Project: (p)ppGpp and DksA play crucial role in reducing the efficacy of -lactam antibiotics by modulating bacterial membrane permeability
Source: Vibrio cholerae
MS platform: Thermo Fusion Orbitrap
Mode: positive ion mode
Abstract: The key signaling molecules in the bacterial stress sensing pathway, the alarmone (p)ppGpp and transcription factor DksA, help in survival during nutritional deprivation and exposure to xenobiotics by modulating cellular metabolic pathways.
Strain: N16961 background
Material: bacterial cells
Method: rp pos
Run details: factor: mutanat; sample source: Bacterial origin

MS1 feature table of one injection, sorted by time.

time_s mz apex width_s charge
283 276.1013 2.3e4 7 -
283 183.1014 7.7e3 19 -
284 528.2961 3.2e4 5 -
284 563.5547 2.7e4 14 2
284 362.1380 2.4e4 7 -
284 559.0815 1.9e4 7 2
284 556.0726 1.5e4 7 -
284 167.1067 1.3e4 215 -
284 130.9649 9.4e3 12 -
284 455.6205 8.1e3 9 -
284 390.1872 8.1e3 12 -
284 390.1112 6.7e3 18 -
284 255.2683 4.1e3 23 -
286 590.7045 2.8e4 16 2
286 144.0656 1.3e4 413 -
286 403.2189 1.3e4 11 -
286 141.0908 9.5e3 12 -
288 243.1340 1.1e4 14 -
288 316.1868 1.1e4 16 -
288 404.1269 1.1e4 112 -
288 376.1538 6.2e3 7 -
288 425.1292 5.1e3 21 -
288 574.5458 4.6e3 9 -
290 549.7570 2.4e4 5 -
290 348.6818 1.3e4 7 -
290 609.1682 7.8e3 18 -
290 263.0762 5.0e3 28 -
291 250.1034 3.8e4 19 -
291 215.0662 3.3e4 18 -
291 318.1660 2.7e4 7 -
291 187.0714 1.8e4 19 -
291 290.1711 7.4e3 16 -
291 376.2596 5.4e3 16 -
291 421.3222 5.3e3 37 -
291 278.1349 5.0e3 9 -
291 285.2789 4.8e3 18 -
291 117.1023 4.6e3 18 -
293 274.1762 3.2e4 11 -
293 334.1973 3.2e4 9 -
293 655.2257 3.1e4 14 2
293 167.0131 2.5e4 243 -
293 271.0328 9.5e3 23 -
293 286.1763 9.4e3 9 -
293 203.0162 7.6e3 144 -
293 165.1275 6.8e3 58 -
293 73.0286 5.9e3 37 -
295 217.1046 2.8e4 9 -
295 195.1228 1.9e4 9 -
295 221.1698 1.5e4 7 -
295 716.2636 1.3e4 7 -
295 666.2166 9.0e3 14 -
295 302.1717 8.8e3 18 -
295 348.1592 7.3e3 9 -
295 350.1727 5.5e3 16 -
295 155.0703 5.4e3 32 -
295 357.0671 4.9e3 25 -
295 307.1906 4.2e3 16 -
297 497.6176 2.8e4 5 -
297 359.2289 2.0e4 5 -
297 331.1977 1.3e4 12 -
297 389.2397 7.2e3 9 -
297 145.0496 6.2e3 60 -
297 525.1455 5.5e3 14 -
297 238.0790 5.4e3 18 -
297 117.9894 4.8e3 18 -
298 141.0909 1.0e4 14 -
298 265.1961 9.4e3 9 -
298 114.0551 8.6e3 425 -
298 372.3191 7.5e3 106 -
298 149.9974 7.3e3 114 -
298 295.0901 6.5e3 7 -
298 299.1264 4.9e3 44 -
298 273.1082 4.6e3 7 -
298 430.0886 4.6e3 28 -
298 138.0550 4.5e3 21 -
298 469.0991 4.3e3 12 -
298 181.0020 3.7e3 11 -
300 521.3354 3.5e4 5 -
300 485.3586 1.9e4 5 -
300 719.7471 1.7e4 14 2
300 316.6844 1.7e4 7 -
300 233.0591 1.1e4 7 -
300 730.7377 6.5e3 12 -
300 226.1591 4.5e3 30 -
302 304.1868 3.6e4 12 -
302 456.5478 1.3e4 11 -
302 161.9814 5.8e3 129 -
302 203.1642 5.0e3 58 -
304 300.1918 2.8e4 12 -
304 376.6825 2.2e4 7 -
304 149.0234 1.7e4 161 -
304 440.5656 1.7e4 16 3
304 139.0182 1.7e4 324 -
304 593.1579 8.9e3 261 -
304 183.1013 7.4e3 18 -
304 784.2685 5.4e3 9 -
304 185.0421 5.0e3 11 -
304 137.0598 5.0e3 30 -
304 163.1481 3.4e3 12 -
306 130.9652 1.0e4 55 -
306 128.1071 4.7e3 16 -
306 126.0550 4.3e3 12 -
306 175.1115 4.2e3 28 -
307 385.7423 1.3e4 14 2
307 441.7291 1.2e4 11 2
307 325.1031 7.5e3 7 -
307 389.2033 6.1e3 11 -
307 344.1818 6.0e3 9 -
309 581.7594 2.8e4 9 2
309 132.0656 8.8e3 207 -
309 499.7799 6.7e3 7 -
309 151.1482 5.4e3 12 -
311 318.1483 4.2e4 9 -
311 86.0966 3.8e3 7 -
311 118.0500 3.6e3 16 -
313 265.2526 4.9e3 36 -
313 161.0961 4.3e3 12 -
313 187.0966 4.1e3 20 -
314 810.1331 3.4e4 12 -
314 205.1336 2.2e4 7 -
314 387.2715 1.0e4 9 -
314 832.1152 8.0e3 11 -
316 384.5986 3.7e4 5 -
316 387.6071 3.4e4 7 -
316 237.0793 2.9e4 351 -
316 316.6845 2.5e4 7 -
316 774.2072 2.3e4 7 1
316 768.1886 1.9e4 5 -
316 433.2294 1.9e4 11 -
316 377.6041 1.9e4 7 -
316 165.0910 1.9e4 39 -
316 754.2006 1.7e4 5 -
316 405.5703 1.4e4 14 -
316 784.1619 1.3e4 5 -
316 790.1725 1.2e4 7 -
316 796.1895 1.1e4 9 -
316 493.2931 1.0e4 18 -
316 247.6398 8.4e3 11 -
316 376.2596 5.5e3 34 -
316 174.1278 4.7e3 39 -
316 113.0190 4.1e3 16 -
316 293.2880 3.9e3 23 -
318 265.1960 2.8e4 12 2
318 331.1977 9.7e3 7 -
318 432.0261 8.8e3 50 -
318 376.6097 7.2e3 9 -
318 359.2108 5.6e3 34 -
320 445.2534 2.5e4 5 -
320 169.0472 1.2e4 12 -
320 475.7748 8.2e3 9 -
320 390.1114 4.7e3 37 -
320 394.3470 4.4e3 27 -
320 391.1090 4.3e3 30 -
320 348.1595 3.9e3 18 -
322 359.2291 8.0e3 7 -
322 156.1465 5.9e3 37 -
322 137.0598 5.6e3 16 -
322 166.0863 4.4e3 14 -
323 332.2180 3.2e4 9 -
323 457.6785 3.1e4 9 2
323 377.2075 1.8e4 11 2
323 418.7350 1.5e4 7 -
323 183.1015 1.0e4 23 -
323 141.0909 9.7e3 30 -
323 109.0649 8.5e3 46 -
323 157.0860 7.9e3 85 -
323 253.2164 7.7e3 129 -
323 153.0524 6.0e3 39 -
323 356.0693 5.6e3 34 -
323 191.9720 5.2e3 39 -
323 213.1486 5.1e3 25 -
323 146.0812 4.5e3 20 -
323 117.1023 3.3e3 14 -
325 358.1974 2.8e4 5 -
325 121.0077 2.6e4 282 -
325 146.1176 2.5e4 7 -
325 181.0287 1.7e4 170 -
325 100.1122 5.5e3 32 -
325 108.0809 5.4e3 30 -
325 282.2793 5.1e3 12 -
325 86.0966 5.1e3 25 -
325 218.1387 4.5e3 7 -
325 313.2739 4.0e3 14 -
325 769.1256 3.5e3 11 -
327 227.0791 3.2e4 7 -
327 372.1059 1.9e4 27 -
327 211.2057 4.1e3 25 -
329 585.3745 1.6e4 7 -
329 284.2666 7.6e3 163 -
329 451.7691 5.1e3 7 -
329 227.2369 4.3e3 11 -
329 203.1278 3.8e3 18 -
330 562.2719 3.8e4 7 -
330 88.9911 5.2e3 34 -
330 125.1325 5.2e3 28 -
332 261.1309 3.8e4 9 -
332 571.0601 3.4e4 9 2
332 568.0516 3.3e4 7 -
332 239.1489 3.1e4 9 -
332 294.1448 2.2e4 11 -
